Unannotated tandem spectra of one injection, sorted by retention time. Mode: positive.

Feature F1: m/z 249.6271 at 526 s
Mz=60.080 ab=29; Mz=62.928 ab=88; Mz=64.926 ab=34; Mz=65.038 ab=13; Mz=67.053 ab=30; Mz=69.069 ab=20; Mz=70.065 ab=29; Mz=71.048 ab=13; Mz=71.085 ab=37; Mz=73.027 ab=22; Mz=77.038 ab=35; Mz=79.053 ab=26; Mz=80.053 ab=12; Mz=81.070 ab=33; Mz=83.085 ab=16; Mz=84.959 ab=21; Mz=85.100 ab=19; Mz=87.043 ab=28; Mz=89.059 ab=100; Mz=90.976 ab=11; Mz=91.053 ab=25; Mz=93.068 ab=13; Mz=94.065 ab=11; Mz=95.084 ab=22; Mz=105.069 ab=11; Mz=109.100 ab=12; Mz=133.085 ab=25; Mz=184.072 ab=12

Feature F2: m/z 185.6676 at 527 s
Mz=60.044 ab=10; Mz=60.080 ab=18; Mz=62.929 ab=100; Mz=64.927 ab=45; Mz=65.038 ab=21; Mz=67.054 ab=21; Mz=69.069 ab=22; Mz=70.064 ab=24; Mz=71.049 ab=13; Mz=71.085 ab=31; Mz=72.080 ab=11; Mz=77.038 ab=28; Mz=79.053 ab=17; Mz=80.050 ab=11; Mz=81.069 ab=22; Mz=84.959 ab=27; Mz=85.100 ab=10; Mz=87.044 ab=35; Mz=88.075 ab=12; Mz=89.059 ab=93; Mz=90.975 ab=14; Mz=91.053 ab=26; Mz=93.069 ab=11; Mz=94.064 ab=11; Mz=95.084 ab=14; Mz=107.084 ab=9; Mz=109.100 ab=9; Mz=133.085 ab=21

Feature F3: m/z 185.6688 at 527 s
Mz=60.080 ab=19; Mz=62.928 ab=100; Mz=64.926 ab=39; Mz=65.038 ab=9; Mz=67.053 ab=20; Mz=69.069 ab=19; Mz=70.064 ab=19; Mz=71.049 ab=11; Mz=71.085 ab=25; Mz=72.080 ab=11; Mz=73.028 ab=25; Mz=77.038 ab=31; Mz=79.054 ab=13; Mz=80.050 ab=9; Mz=81.069 ab=20; Mz=83.084 ab=11; Mz=84.959 ab=27; Mz=85.100 ab=11; Mz=87.043 ab=26; Mz=89.059 ab=82; Mz=90.976 ab=8; Mz=91.053 ab=18; Mz=93.068 ab=12; Mz=95.085 ab=13; Mz=106.064 ab=8; Mz=123.078 ab=9; Mz=133.085 ab=22; Mz=140.915 ab=10

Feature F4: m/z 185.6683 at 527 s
Mz=60.081 ab=19; Mz=62.928 ab=100; Mz=64.927 ab=44; Mz=65.038 ab=11; Mz=67.054 ab=19; Mz=69.069 ab=12; Mz=70.065 ab=15; Mz=71.050 ab=9; Mz=71.085 ab=25; Mz=72.080 ab=7; Mz=73.028 ab=19; Mz=77.038 ab=25; Mz=79.054 ab=21; Mz=80.053 ab=8; Mz=81.069 ab=14; Mz=83.085 ab=11; Mz=84.959 ab=29; Mz=85.101 ab=8; Mz=87.043 ab=18; Mz=89.059 ab=65; Mz=90.977 ab=10; Mz=91.053 ab=13; Mz=95.085 ab=11; Mz=97.065 ab=7; Mz=97.100 ab=8; Mz=105.070 ab=9; Mz=133.084 ab=15; Mz=140.915 ab=10

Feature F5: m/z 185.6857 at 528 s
Mz=60.080 ab=14; Mz=62.928 ab=100; Mz=64.926 ab=44; Mz=65.038 ab=9; Mz=67.054 ab=11; Mz=69.069 ab=12; Mz=70.064 ab=15; Mz=71.048 ab=11; Mz=71.085 ab=14; Mz=72.080 ab=6; Mz=73.028 ab=10; Mz=77.038 ab=17; Mz=79.054 ab=11; Mz=80.051 ab=7; Mz=81.069 ab=9; Mz=84.959 ab=24; Mz=87.044 ab=17; Mz=88.074 ab=6; Mz=89.059 ab=59; Mz=90.974 ab=6; Mz=91.054 ab=13; Mz=93.068 ab=6; Mz=94.064 ab=7; Mz=95.085 ab=13; Mz=109.100 ab=6; Mz=133.085 ab=20; Mz=140.915 ab=8; Mz=184.073 ab=6

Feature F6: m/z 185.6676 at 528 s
Mz=60.081 ab=9; Mz=62.928 ab=100; Mz=64.926 ab=53; Mz=67.053 ab=11; Mz=68.050 ab=5; Mz=69.070 ab=12; Mz=70.064 ab=13; Mz=71.048 ab=9; Mz=71.084 ab=10; Mz=73.028 ab=17; Mz=73.064 ab=8; Mz=77.038 ab=22; Mz=79.053 ab=12; Mz=81.069 ab=7; Mz=83.085 ab=7; Mz=84.959 ab=21; Mz=85.099 ab=6; Mz=87.043 ab=13; Mz=89.059 ab=60; Mz=90.975 ab=5; Mz=91.053 ab=13; Mz=93.069 ab=7; Mz=95.085 ab=8; Mz=107.085 ab=6; Mz=117.059 ab=6; Mz=133.085 ab=13; Mz=140.915 ab=9; Mz=184.072 ab=7

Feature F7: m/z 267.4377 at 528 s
Mz=60.080 ab=6; Mz=62.928 ab=100; Mz=64.926 ab=54; Mz=65.038 ab=9; Mz=67.054 ab=13; Mz=69.069 ab=8; Mz=70.064 ab=11; Mz=71.049 ab=14; Mz=71.086 ab=7; Mz=72.081 ab=6; Mz=73.028 ab=12; Mz=73.063 ab=7; Mz=77.038 ab=18; Mz=79.053 ab=7; Mz=81.069 ab=10; Mz=84.959 ab=30; Mz=87.043 ab=15; Mz=89.059 ab=54; Mz=91.054 ab=11; Mz=93.068 ab=4; Mz=95.084 ab=10; Mz=96.927 ab=6; Mz=109.099 ab=6; Mz=133.085 ab=13; Mz=140.915 ab=13; Mz=170.926 ab=4; Mz=184.074 ab=5; Mz=214.915 ab=23

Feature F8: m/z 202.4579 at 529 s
Mz=60.080 ab=5; Mz=62.928 ab=100; Mz=64.927 ab=34; Mz=65.038 ab=9; Mz=67.053 ab=7; Mz=69.070 ab=8; Mz=70.064 ab=10; Mz=71.049 ab=7; Mz=71.085 ab=10; Mz=71.929 ab=6; Mz=72.936 ab=5; Mz=73.028 ab=13; Mz=77.038 ab=13; Mz=79.052 ab=8; Mz=80.052 ab=7; Mz=81.069 ab=6; Mz=83.084 ab=5; Mz=84.959 ab=29; Mz=87.043 ab=12; Mz=88.075 ab=5; Mz=89.059 ab=45; Mz=90.974 ab=4; Mz=91.054 ab=11; Mz=93.069 ab=4; Mz=94.064 ab=5; Mz=95.084 ab=6; Mz=133.085 ab=7; Mz=140.915 ab=11

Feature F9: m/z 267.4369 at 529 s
Mz=60.081 ab=6; Mz=62.928 ab=100; Mz=64.926 ab=40; Mz=65.038 ab=5; Mz=67.054 ab=10; Mz=69.069 ab=5; Mz=70.065 ab=9; Mz=71.049 ab=4; Mz=71.085 ab=8; Mz=72.936 ab=8; Mz=73.028 ab=9; Mz=73.064 ab=6; Mz=77.038 ab=13; Mz=79.052 ab=6; Mz=80.051 ab=5; Mz=81.069 ab=7; Mz=83.084 ab=5; Mz=84.959 ab=30; Mz=87.043 ab=16; Mz=88.076 ab=4; Mz=89.059 ab=38; Mz=91.053 ab=9; Mz=96.926 ab=6; Mz=133.085 ab=10; Mz=140.916 ab=8; Mz=214.916 ab=18

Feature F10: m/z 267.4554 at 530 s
Mz=62.928 ab=100; Mz=64.926 ab=39; Mz=65.037 ab=6; Mz=67.054 ab=7; Mz=69.070 ab=8; Mz=70.064 ab=10; Mz=71.048 ab=5; Mz=71.085 ab=6; Mz=72.936 ab=7; Mz=73.028 ab=10; Mz=77.037 ab=11; Mz=79.054 ab=7; Mz=80.054 ab=5; Mz=81.069 ab=7; Mz=84.959 ab=28; Mz=85.101 ab=4; Mz=87.044 ab=11; Mz=88.075 ab=4; Mz=89.059 ab=41; Mz=91.053 ab=7; Mz=96.926 ab=4; Mz=133.085 ab=8; Mz=140.916 ab=12; Mz=170.926 ab=4; Mz=214.916 ab=15

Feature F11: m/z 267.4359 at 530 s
Mz=60.080 ab=4; Mz=62.928 ab=100; Mz=64.927 ab=41; Mz=67.054 ab=8; Mz=69.070 ab=5; Mz=70.065 ab=8; Mz=71.048 ab=6; Mz=71.085 ab=6; Mz=72.937 ab=5; Mz=73.028 ab=9; Mz=77.038 ab=10; Mz=79.052 ab=5; Mz=84.959 ab=21; Mz=87.043 ab=9; Mz=89.059 ab=29; Mz=91.054 ab=7; Mz=95.085 ab=5; Mz=133.084 ab=8; Mz=140.916 ab=10; Mz=214.916 ab=19

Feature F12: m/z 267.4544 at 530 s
Mz=62.928 ab=100; Mz=64.927 ab=42; Mz=67.054 ab=6; Mz=69.070 ab=7; Mz=70.065 ab=7; Mz=71.049 ab=5; Mz=71.085 ab=6; Mz=72.936 ab=10; Mz=73.028 ab=10; Mz=73.064 ab=7; Mz=77.038 ab=12; Mz=79.054 ab=5; Mz=81.068 ab=5; Mz=84.959 ab=27; Mz=87.043 ab=11; Mz=89.059 ab=32; Mz=91.053 ab=7; Mz=94.065 ab=5; Mz=95.085 ab=4; Mz=96.926 ab=5; Mz=133.085 ab=12; Mz=140.916 ab=11; Mz=214.917 ab=20

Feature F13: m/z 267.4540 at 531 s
Mz=62.928 ab=100; Mz=64.926 ab=40; Mz=65.038 ab=5; Mz=67.053 ab=8; Mz=69.069 ab=9; Mz=70.065 ab=6; Mz=71.048 ab=7; Mz=71.084 ab=7; Mz=72.936 ab=11; Mz=73.028 ab=7; Mz=77.038 ab=12; Mz=79.054 ab=8; Mz=80.052 ab=7; Mz=81.069 ab=6; Mz=84.959 ab=26; Mz=87.043 ab=12; Mz=89.059 ab=36; Mz=91.053 ab=9; Mz=93.069 ab=4; Mz=96.926 ab=4; Mz=133.085 ab=7; Mz=140.915 ab=10; Mz=156.888 ab=4; Mz=170.926 ab=4; Mz=214.916 ab=20

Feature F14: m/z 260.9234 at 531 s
Mz=62.928 ab=100; Mz=64.926 ab=41; Mz=65.038 ab=6; Mz=67.054 ab=6; Mz=69.069 ab=5; Mz=70.065 ab=7; Mz=71.049 ab=6; Mz=71.084 ab=6; Mz=72.936 ab=9; Mz=73.027 ab=9; Mz=73.064 ab=5; Mz=77.038 ab=11; Mz=79.053 ab=9; Mz=80.048 ab=4; Mz=81.069 ab=4; Mz=83.085 ab=4; Mz=84.959 ab=29; Mz=87.043 ab=10; Mz=89.059 ab=32; Mz=95.085 ab=6; Mz=96.925 ab=4; Mz=112.898 ab=5; Mz=133.085 ab=7; Mz=140.916 ab=8; Mz=170.926 ab=5; Mz=214.916 ab=13

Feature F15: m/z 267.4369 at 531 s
Mz=62.928 ab=100; Mz=64.926 ab=36; Mz=67.054 ab=8; Mz=69.069 ab=6; Mz=70.065 ab=9; Mz=71.048 ab=5; Mz=71.929 ab=5; Mz=72.936 ab=9; Mz=73.027 ab=9; Mz=77.038 ab=10; Mz=79.053 ab=5; Mz=80.051 ab=5; Mz=81.069 ab=5; Mz=84.959 ab=24; Mz=87.043 ab=9; Mz=89.059 ab=30; Mz=91.053 ab=6; Mz=133.085 ab=9; Mz=140.916 ab=7; Mz=214.916 ab=18

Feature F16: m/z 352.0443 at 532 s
Mz=62.928 ab=100; Mz=64.926 ab=51; Mz=67.054 ab=6; Mz=69.069 ab=7; Mz=70.064 ab=11; Mz=71.049 ab=6; Mz=71.086 ab=5; Mz=72.936 ab=10; Mz=73.028 ab=9; Mz=77.038 ab=10; Mz=79.053 ab=4; Mz=80.051 ab=7; Mz=83.084 ab=4; Mz=84.959 ab=23; Mz=87.043 ab=10; Mz=89.059 ab=34; Mz=91.053 ab=11; Mz=94.064 ab=4; Mz=102.066 ab=5; Mz=112.897 ab=4; Mz=133.085 ab=10; Mz=140.917 ab=9; Mz=214.917 ab=15

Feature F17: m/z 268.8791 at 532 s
Mz=62.928 ab=100; Mz=64.927 ab=41; Mz=67.054 ab=8; Mz=69.070 ab=6; Mz=70.064 ab=6; Mz=71.049 ab=4; Mz=71.085 ab=4; Mz=72.936 ab=9; Mz=73.028 ab=11; Mz=77.038 ab=12; Mz=79.054 ab=8; Mz=80.050 ab=7; Mz=81.069 ab=5; Mz=84.959 ab=23; Mz=87.044 ab=10; Mz=89.059 ab=26; Mz=91.053 ab=7; Mz=95.083 ab=5; Mz=96.927 ab=4; Mz=112.899 ab=5; Mz=133.085 ab=8; Mz=140.917 ab=13; Mz=156.888 ab=5; Mz=214.917 ab=15

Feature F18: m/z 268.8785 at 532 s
Mz=62.928 ab=100; Mz=64.926 ab=41; Mz=67.053 ab=9; Mz=69.069 ab=6; Mz=70.065 ab=5; Mz=71.049 ab=5; Mz=71.084 ab=6; Mz=72.936 ab=11; Mz=73.027 ab=14; Mz=77.038 ab=10; Mz=79.054 ab=7; Mz=80.051 ab=5; Mz=81.069 ab=6; Mz=84.959 ab=23; Mz=87.043 ab=8; Mz=89.060 ab=29; Mz=91.053 ab=8; Mz=96.926 ab=4; Mz=133.085 ab=7; Mz=140.916 ab=8; Mz=156.888 ab=4; Mz=214.917 ab=18

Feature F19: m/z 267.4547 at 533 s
Mz=62.928 ab=100; Mz=64.926 ab=38; Mz=67.054 ab=7; Mz=70.064 ab=5; Mz=71.048 ab=5; Mz=72.937 ab=9; Mz=73.028 ab=7; Mz=77.038 ab=13; Mz=84.959 ab=23; Mz=87.043 ab=7; Mz=89.059 ab=30; Mz=91.053 ab=4; Mz=93.070 ab=5; Mz=105.068 ab=4; Mz=133.085 ab=10; Mz=140.916 ab=8; Mz=156.888 ab=4; Mz=170.926 ab=4; Mz=214.916 ab=18

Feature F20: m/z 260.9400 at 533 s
Mz=62.928 ab=100; Mz=64.927 ab=44; Mz=67.053 ab=6; Mz=69.069 ab=5; Mz=70.064 ab=8; Mz=71.048 ab=7; Mz=71.084 ab=5; Mz=71.928 ab=5; Mz=72.936 ab=9; Mz=73.028 ab=8; Mz=77.037 ab=12; Mz=79.053 ab=5; Mz=81.068 ab=5; Mz=84.959 ab=18; Mz=87.044 ab=11; Mz=89.059 ab=33; Mz=91.052 ab=7; Mz=95.084 ab=5; Mz=133.085 ab=8; Mz=140.916 ab=7; Mz=214.917 ab=16

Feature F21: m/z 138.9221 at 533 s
Mz=62.928 ab=100; Mz=64.926 ab=39; Mz=67.053 ab=6; Mz=70.064 ab=7; Mz=71.929 ab=6; Mz=72.936 ab=12; Mz=73.027 ab=9; Mz=77.037 ab=11; Mz=79.053 ab=8; Mz=81.070 ab=5; Mz=84.959 ab=22; Mz=87.043 ab=11; Mz=89.059 ab=30; Mz=91.053 ab=9; Mz=133.085 ab=5

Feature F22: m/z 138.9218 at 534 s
Mz=62.928 ab=100; Mz=64.926 ab=49; Mz=67.054 ab=10; Mz=69.069 ab=7; Mz=70.065 ab=9; Mz=71.049 ab=7; Mz=71.085 ab=5; Mz=71.929 ab=6; Mz=72.936 ab=10; Mz=73.028 ab=6; Mz=77.038 ab=13; Mz=79.054 ab=9; Mz=81.069 ab=6; Mz=84.959 ab=19; Mz=87.043 ab=8; Mz=89.059 ab=34; Mz=91.054 ab=7; Mz=93.069 ab=5; Mz=95.084 ab=4; Mz=105.068 ab=7; Mz=133.084 ab=9

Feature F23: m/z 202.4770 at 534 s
Mz=62.928 ab=100; Mz=64.927 ab=38; Mz=65.038 ab=6; Mz=67.054 ab=5; Mz=69.069 ab=5; Mz=70.065 ab=6; Mz=71.049 ab=4; Mz=71.084 ab=5; Mz=72.936 ab=7; Mz=73.028 ab=8; Mz=77.038 ab=10; Mz=79.054 ab=8; Mz=81.068 ab=5; Mz=84.959 ab=21; Mz=87.043 ab=8; Mz=89.059 ab=17; Mz=91.054 ab=7; Mz=133.085 ab=5; Mz=140.915 ab=5; Mz=156.889 ab=4

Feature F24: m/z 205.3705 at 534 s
Mz=62.928 ab=100; Mz=64.926 ab=41; Mz=65.037 ab=5; Mz=67.053 ab=6; Mz=69.069 ab=5; Mz=70.065 ab=6; Mz=71.049 ab=5; Mz=71.085 ab=4; Mz=71.929 ab=6; Mz=72.937 ab=9; Mz=73.028 ab=9; Mz=77.038 ab=10; Mz=79.053 ab=6; Mz=80.050 ab=4; Mz=81.069 ab=5; Mz=84.959 ab=18; Mz=87.043 ab=9; Mz=89.059 ab=27; Mz=91.054 ab=8; Mz=133.086 ab=8; Mz=156.888 ab=5

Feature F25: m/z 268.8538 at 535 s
Mz=62.923 ab=100; Mz=64.920 ab=36; Mz=67.048 ab=6; Mz=69.063 ab=5; Mz=71.078 ab=4; Mz=72.929 ab=9; Mz=73.021 ab=7; Mz=73.057 ab=4; Mz=77.031 ab=14; Mz=79.046 ab=7; Mz=81.062 ab=4; Mz=84.951 ab=17; Mz=87.035 ab=12; Mz=89.051 ab=20; Mz=91.045 ab=6; Mz=133.072 ab=5; Mz=140.902 ab=6; Mz=156.874 ab=4; Mz=214.896 ab=9

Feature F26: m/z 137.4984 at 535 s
Mz=62.928 ab=100; Mz=64.927 ab=45; Mz=67.054 ab=5; Mz=69.069 ab=4; Mz=70.065 ab=5; Mz=71.048 ab=4; Mz=71.928 ab=5; Mz=72.936 ab=8; Mz=73.028 ab=13; Mz=77.038 ab=14; Mz=79.053 ab=6; Mz=80.052 ab=6; Mz=84.959 ab=15; Mz=87.043 ab=10; Mz=89.059 ab=28; Mz=91.053 ab=7; Mz=106.063 ab=4; Mz=133.085 ab=6

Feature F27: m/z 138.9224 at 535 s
Mz=62.928 ab=100; Mz=64.926 ab=38; Mz=67.053 ab=7; Mz=70.064 ab=8; Mz=71.084 ab=6; Mz=71.929 ab=5; Mz=72.936 ab=7; Mz=73.027 ab=10; Mz=77.038 ab=10; Mz=79.053 ab=5; Mz=80.051 ab=4; Mz=81.069 ab=8; Mz=84.959 ab=16; Mz=87.042 ab=6; Mz=89.059 ab=21; Mz=90.976 ab=4; Mz=91.054 ab=6; Mz=93.068 ab=4; Mz=133.084 ab=6

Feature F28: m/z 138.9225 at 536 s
Mz=62.928 ab=100; Mz=64.926 ab=37; Mz=65.038 ab=5; Mz=69.068 ab=5; Mz=70.064 ab=6; Mz=71.928 ab=5; Mz=72.936 ab=10; Mz=73.028 ab=8; Mz=77.038 ab=12; Mz=79.053 ab=6; Mz=81.069 ab=5; Mz=84.959 ab=15; Mz=87.043 ab=7; Mz=89.059 ab=24; Mz=91.052 ab=6; Mz=93.069 ab=5; Mz=133.085 ab=5

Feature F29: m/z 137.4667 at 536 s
Mz=60.038 ab=5; Mz=62.922 ab=100; Mz=64.920 ab=41; Mz=67.047 ab=6; Mz=69.062 ab=4; Mz=70.058 ab=5; Mz=71.042 ab=7; Mz=71.078 ab=5; Mz=71.922 ab=5; Mz=72.929 ab=9; Mz=73.020 ab=4; Mz=73.057 ab=5; Mz=77.031 ab=11; Mz=79.045 ab=6; Mz=81.062 ab=4; Mz=84.951 ab=17; Mz=87.035 ab=5; Mz=89.051 ab=17; Mz=91.044 ab=7; Mz=133.072 ab=4

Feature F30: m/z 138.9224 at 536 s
Mz=62.928 ab=100; Mz=64.926 ab=39; Mz=65.038 ab=6; Mz=67.053 ab=4; Mz=69.069 ab=7; Mz=70.064 ab=6; Mz=72.936 ab=13; Mz=73.028 ab=7; Mz=77.038 ab=10; Mz=80.052 ab=5; Mz=84.959 ab=15; Mz=87.043 ab=4; Mz=89.059 ab=24; Mz=91.053 ab=8; Mz=133.086 ab=4

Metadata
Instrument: 6540 Q-TOF LC/MS
Preparation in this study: Purified toxin standards analysed by reverse-phase LC-MS/MS on an Agilent 6540 Q-TOF.
Run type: standard
Material: azaspiracid AZA-1
Dataset: MetaboLights MTBLS599 - GNPS Marine toxins spectral database for dereplication purpose
